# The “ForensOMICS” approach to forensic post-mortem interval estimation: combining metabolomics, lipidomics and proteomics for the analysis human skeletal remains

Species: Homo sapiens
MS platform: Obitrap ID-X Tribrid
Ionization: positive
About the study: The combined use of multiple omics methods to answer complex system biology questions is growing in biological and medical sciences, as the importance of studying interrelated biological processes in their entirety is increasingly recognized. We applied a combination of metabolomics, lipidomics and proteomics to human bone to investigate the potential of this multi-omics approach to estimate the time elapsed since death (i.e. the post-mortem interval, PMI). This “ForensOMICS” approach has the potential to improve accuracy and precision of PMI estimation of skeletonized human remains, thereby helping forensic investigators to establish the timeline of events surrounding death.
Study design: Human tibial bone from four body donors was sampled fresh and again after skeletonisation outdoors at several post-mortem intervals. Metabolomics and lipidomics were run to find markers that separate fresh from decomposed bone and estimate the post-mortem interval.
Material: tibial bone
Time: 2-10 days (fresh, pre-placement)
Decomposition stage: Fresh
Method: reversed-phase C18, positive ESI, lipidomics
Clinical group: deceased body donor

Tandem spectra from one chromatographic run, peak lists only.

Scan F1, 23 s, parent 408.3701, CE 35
74.0650, 54
86.1136, 49
89.0597, 67
157.0529, 49
174.9204, 52
195.1232, 100
196.1263, 80
199.8882, 52
242.2220, 60
291.3105, 51

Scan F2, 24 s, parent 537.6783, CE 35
89.0598, 100
133.0863, 53
242.8371, 42
250.0221, 38
291.1848, 40
349.4234, 49
469.0537, 41
518.2756, 45

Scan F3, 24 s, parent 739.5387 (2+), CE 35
133.0859, 9
152.8016, 7
173.4589, 100
243.3092, 7
400.6456, 8
523.8917, 7
565.4294, 8
1113.2175, 9
1433.0071, 14
1434.0179, 20

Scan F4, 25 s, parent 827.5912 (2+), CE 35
173.4590, 100
240.1474, 10
292.6058, 10
354.3807, 9
395.5923, 9
427.9485, 9
444.5477, 10
712.1271, 9
983.6891, 9
1321.6506, 12

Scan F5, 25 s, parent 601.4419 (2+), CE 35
133.0861, 37
134.0895, 11
173.4619, 100
177.1127, 14
417.2608, 16
541.4919, 10
603.4124, 13
750.0889, 10
996.7413, 10
1049.2847, 10

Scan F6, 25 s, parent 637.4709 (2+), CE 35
133.0861, 42
173.4566, 100
173.4660, 43
177.1128, 19
197.4318, 17
236.8834, 18
707.6778, 18
735.4625, 19
752.5460, 17
850.6360, 18

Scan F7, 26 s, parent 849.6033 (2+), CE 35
173.4617, 100
186.3329, 6
189.4406, 6
227.1274, 6
320.6558, 7
390.5424, 7
432.2927, 8
539.6837, 7
1445.1770, 9
1466.0120, 8

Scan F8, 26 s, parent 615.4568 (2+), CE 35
133.0861, 18
173.4548, 71
173.4643, 100
278.0472, 14
278.5175, 14
289.8327, 13
380.9720, 14
383.2035, 16
674.1713, 14
736.0760, 14

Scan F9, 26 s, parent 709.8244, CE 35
89.0604, 100
133.0872, 54
177.1141, 27
383.1435, 35
384.1484, 24
439.2067, 47
440.2101, 24
496.2723, 27
608.4000, 46
664.4632, 46

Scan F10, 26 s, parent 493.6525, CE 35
89.0599, 100
90.9767, 47
133.0859, 62
159.9772, 40
205.0878, 41
366.7073, 40
370.3818, 39
400.2100, 37
409.4356, 36
467.9819, 44

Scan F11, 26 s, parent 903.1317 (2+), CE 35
173.4618, 100
224.4816, 7
264.8820, 7
332.6815, 8
338.9687, 7
491.0847, 8
525.6415, 7
543.8815, 7
768.9301, 7
866.6854, 8

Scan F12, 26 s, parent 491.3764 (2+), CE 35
133.0861, 91
173.4555, 100
173.4652, 75
220.9347, 30
227.5037, 21
288.9233, 67
309.8942, 21
356.8497, 59
424.8380, 35
493.3153, 25

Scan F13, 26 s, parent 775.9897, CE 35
89.0598, 100
121.1133, 34
133.0861, 95
154.8244, 35
177.1122, 54
221.1389, 48
478.4389, 49
575.0230, 45
632.7998, 53
696.3457, 44

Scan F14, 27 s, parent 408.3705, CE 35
71.0856, 58
89.0598, 88
133.0867, 48
195.1229, 100
236.8308, 51
300.2882, 59
390.7210, 52

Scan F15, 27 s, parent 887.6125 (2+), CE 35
147.3368, 15
147.3469, 17
147.3563, 41
147.3659, 24
147.3762, 20
147.3854, 20
173.4615, 100
654.7271, 15
1209.2770, 15
1308.0901, 15

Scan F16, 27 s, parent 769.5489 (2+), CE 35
133.0861, 100
173.4551, 42
173.4650, 43
177.1125, 48
221.1388, 25
283.1755, 10
1004.6222, 11
1049.6545, 12
1213.8811, 14
1300.9303, 11

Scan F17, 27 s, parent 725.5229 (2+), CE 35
133.0861, 42
173.4611, 100
177.1125, 31
221.1384, 12
326.4333, 9
342.6089, 8
718.0107, 10
790.2089, 8
962.5967, 9
1414.9709, 9

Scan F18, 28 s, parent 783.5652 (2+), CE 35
147.3457, 16
147.3543, 37
147.3656, 20
147.3757, 13
173.4603, 100
269.9174, 14
271.2639, 13
693.7747, 16
867.2922, 15
1522.0531, 30

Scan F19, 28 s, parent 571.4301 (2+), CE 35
133.0862, 48
134.0899, 15
173.4564, 100
173.4659, 40
177.1125, 26
368.8254, 16
371.2289, 20
373.2344, 19
436.8120, 16
555.4396, 35

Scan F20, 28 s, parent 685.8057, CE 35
89.0599, 100
102.9061, 52
109.9480, 40
541.3240, 47
672.4304, 44

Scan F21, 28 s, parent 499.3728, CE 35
89.0598, 100
133.0865, 58
138.0485, 54
164.9205, 64
189.2280, 47
294.8792, 90
362.8664, 68

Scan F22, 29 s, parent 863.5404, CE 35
144.9379, 60
174.8449, 66
184.0608, 83
241.8092, 73
276.1138, 81
305.9692, 81
314.1329, 71
464.6673, 78
532.5540, 100
859.3798, 90

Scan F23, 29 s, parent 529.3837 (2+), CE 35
133.0864, 15
144.4600, 8
173.4537, 31
173.4631, 100
226.2515, 9
272.6234, 9
277.5539, 9
375.2735, 9
513.0546, 10
530.9526, 10

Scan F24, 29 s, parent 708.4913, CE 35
89.0603, 40
133.0872, 21
383.1442, 25
439.2076, 35
495.2717, 100
551.3342, 50
607.3982, 69
663.4601, 94
691.4708, 30
708.4996, 92

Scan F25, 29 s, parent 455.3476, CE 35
82.0827, 79
116.1383, 70
123.9331, 71
133.0864, 100
151.9339, 83
165.8960, 73
193.8162, 74
367.2971, 76

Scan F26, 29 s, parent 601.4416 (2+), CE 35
133.0861, 77
147.3523, 67
147.3632, 71
173.4549, 64
173.4644, 100
177.1126, 45
416.2562, 28
417.2578, 28
513.8984, 28
743.8127, 28

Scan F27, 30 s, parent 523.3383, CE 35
86.9224, 71
89.0598, 100
93.0193, 69
94.9552, 68
244.9312, 71
384.4290, 69
516.2311, 73

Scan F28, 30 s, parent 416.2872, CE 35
71.0494, 62
74.0481, 62
89.0598, 100
112.0418, 62
119.0272, 61
133.0862, 94
164.9208, 64
228.1121, 67
404.8483, 63

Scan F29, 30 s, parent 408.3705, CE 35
83.0537, 70
89.0598, 100
101.8537, 64
102.9865, 55
103.0393, 68
142.9122, 61
156.9544, 59
195.1232, 89
380.8258, 69
388.3598, 65

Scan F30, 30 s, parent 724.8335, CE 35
89.0605, 100
117.0922, 24
128.1383, 20
133.0870, 51
322.2807, 18
328.0880, 19
341.2691, 20
387.1571, 20
653.7478, 23
699.4644, 19

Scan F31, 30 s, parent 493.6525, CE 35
86.0186, 75
87.9940, 71
89.0599, 100
101.0275, 70
130.0775, 76
133.0859, 76
146.0719, 84
164.9206, 73
260.0576, 70
293.7278, 75

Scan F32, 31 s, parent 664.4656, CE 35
87.0443, 17
89.0598, 25
133.0861, 40
277.2170, 22
440.2089, 18
496.2711, 24
552.3343, 28
608.3984, 27
647.4389, 29
664.4678, 100

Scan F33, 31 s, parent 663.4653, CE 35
161.1144, 6
327.0793, 21
339.2231, 6
383.1422, 14
439.2054, 24
495.2675, 54
551.3309, 24
607.3926, 27
663.4666, 100

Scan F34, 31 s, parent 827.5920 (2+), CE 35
173.4546, 57
173.4640, 100
282.0756, 30
297.7549, 25
488.0783, 36
616.4312, 25
737.7795, 27
773.1537, 33
1527.0339, 27
1609.1055, 38

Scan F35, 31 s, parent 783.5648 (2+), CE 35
173.4622, 100
382.8741, 9
460.0677, 12
465.6265, 9
754.4672, 9
766.2332, 9
1063.7164, 10
1205.7432, 11
1511.6995, 11
1522.0676, 12

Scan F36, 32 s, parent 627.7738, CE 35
87.0443, 29
89.0598, 100
133.0862, 92
177.1121, 47
229.0495, 26
426.3445, 30
560.4367, 31

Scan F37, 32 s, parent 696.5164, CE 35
89.0598, 100
89.1192, 37
133.0863, 63
561.5462, 47

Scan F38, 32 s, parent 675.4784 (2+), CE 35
133.0861, 12
173.4595, 100
196.5984, 7
236.7693, 8
238.6471, 7
241.8151, 7
300.7048, 9
517.5984, 9
739.3707, 11
994.7965, 9

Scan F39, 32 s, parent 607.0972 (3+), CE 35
173.4596, 100
196.6721, 7
290.1366, 6
545.4439, 7
591.3590, 12
698.9985, 7
706.4144, 8
709.9669, 7
1169.8602, 8
1670.5293, 9

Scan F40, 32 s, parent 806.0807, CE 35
89.0597, 39
97.9108, 27
128.0228, 41
133.0861, 100
143.0932, 35
209.0650, 49
279.7391, 50
308.7430, 40
353.3584, 47

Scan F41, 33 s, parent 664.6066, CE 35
89.0598, 100
220.0479, 41
277.2168, 68
391.9219, 45
472.0450, 41
496.2754, 51
506.4075, 43
552.3333, 42
584.5767, 41
593.7567, 47

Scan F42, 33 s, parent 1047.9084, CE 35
248.8536, 100
388.8984, 77
515.8855, 94
600.3851, 100
624.8428, 92
667.9640, 94

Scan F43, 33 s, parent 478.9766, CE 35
87.9980, 62
89.0597, 91
133.0863, 100
176.8608, 53
262.2946, 55
295.8727, 65
330.9686, 53
383.8962, 68
430.6807, 61
436.6633, 65

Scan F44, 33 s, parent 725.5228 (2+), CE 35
133.0861, 96
173.4627, 100
177.1124, 64
221.1387, 20
460.7325, 18
524.5030, 19
682.3734, 20
1049.6539, 19
1154.8217, 22
1157.7150, 22

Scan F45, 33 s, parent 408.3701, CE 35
76.0613, 26
89.0598, 100
92.9747, 30
138.0564, 26
195.1232, 72
224.0141, 28
230.8195, 28
285.8715, 29
333.0041, 26

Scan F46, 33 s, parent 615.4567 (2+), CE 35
122.0147, 7
133.0862, 14
134.3027, 7
146.6808, 6
163.3797, 7
173.4534, 27
173.4629, 100
279.5587, 8
319.2756, 7
810.4543, 7

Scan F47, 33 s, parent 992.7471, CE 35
151.9039, 64
189.8244, 65
228.9728, 62
364.2179, 79
437.6800, 78
467.3525, 72
493.6956, 75
551.5583, 100
621.2135, 74
789.6779, 90

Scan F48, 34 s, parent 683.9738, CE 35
89.0599, 100
140.0279, 70
235.0289, 71
288.1547, 71
434.0932, 73
447.6858, 91

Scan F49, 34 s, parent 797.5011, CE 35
237.7328, 58
279.8366, 53
307.7482, 58
357.0518, 57
367.9704, 51
473.4863, 56
517.3112, 55
529.9367, 59
777.7751, 63
797.5035, 100

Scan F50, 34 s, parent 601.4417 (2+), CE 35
133.0861, 46
147.3378, 14
147.3461, 16
147.3562, 42
147.3658, 20
147.3761, 15
147.3857, 14
173.4594, 100
177.1122, 24
526.2377, 14

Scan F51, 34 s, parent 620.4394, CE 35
87.0443, 15
89.0598, 34
133.0861, 26
233.1908, 15
277.2168, 14
378.4066, 10
399.9316, 10
491.2834, 10
603.4125, 17
620.4435, 100

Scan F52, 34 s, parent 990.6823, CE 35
133.0859, 90
140.9838, 92
184.8397, 75
191.9808, 69
209.1775, 78
220.8492, 75
474.7338, 77
773.0521, 100
868.0173, 90
938.2202, 94

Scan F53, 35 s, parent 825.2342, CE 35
98.9960, 36
106.1364, 49
109.1224, 57
380.2716, 77
678.0667, 100

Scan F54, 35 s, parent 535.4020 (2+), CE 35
133.0861, 34
173.4602, 100
177.1125, 12
221.1382, 11
367.7820, 6
491.4355, 7
626.4401, 7
632.7249, 6
657.7840, 7
983.8931, 7

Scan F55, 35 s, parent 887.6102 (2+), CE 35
147.3383, 20
147.3580, 54
147.3684, 22
173.4625, 100
525.8528, 17
529.0399, 16
831.6242, 17
1381.7482, 19
1509.9006, 18
1680.9237, 18

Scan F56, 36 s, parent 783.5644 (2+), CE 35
173.4536, 27
173.4631, 100
186.7123, 9
234.3163, 9
245.8325, 9
265.9400, 9
295.2416, 10
643.4178, 10
689.9888, 9
1522.0736, 12

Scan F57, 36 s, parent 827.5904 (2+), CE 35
173.4586, 100
311.6533, 11
323.5468, 9
337.7649, 9
382.2092, 9
400.9417, 9
571.2188, 9
613.0919, 9
912.7332, 11
1118.8448, 12

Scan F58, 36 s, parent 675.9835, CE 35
82.0759, 33
89.0598, 100
122.9735, 32
124.9815, 33
128.0967, 33
133.0863, 58
294.7086, 35
619.8784, 37

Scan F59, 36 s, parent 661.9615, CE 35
89.0600, 100
133.0866, 48
186.1868, 48
267.3130, 48
370.9441, 46
590.1542, 47
635.9158, 55
655.6299, 49

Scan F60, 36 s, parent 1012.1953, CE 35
175.8665, 81
183.8224, 86
316.1697, 75
535.7113, 100
795.9119, 84
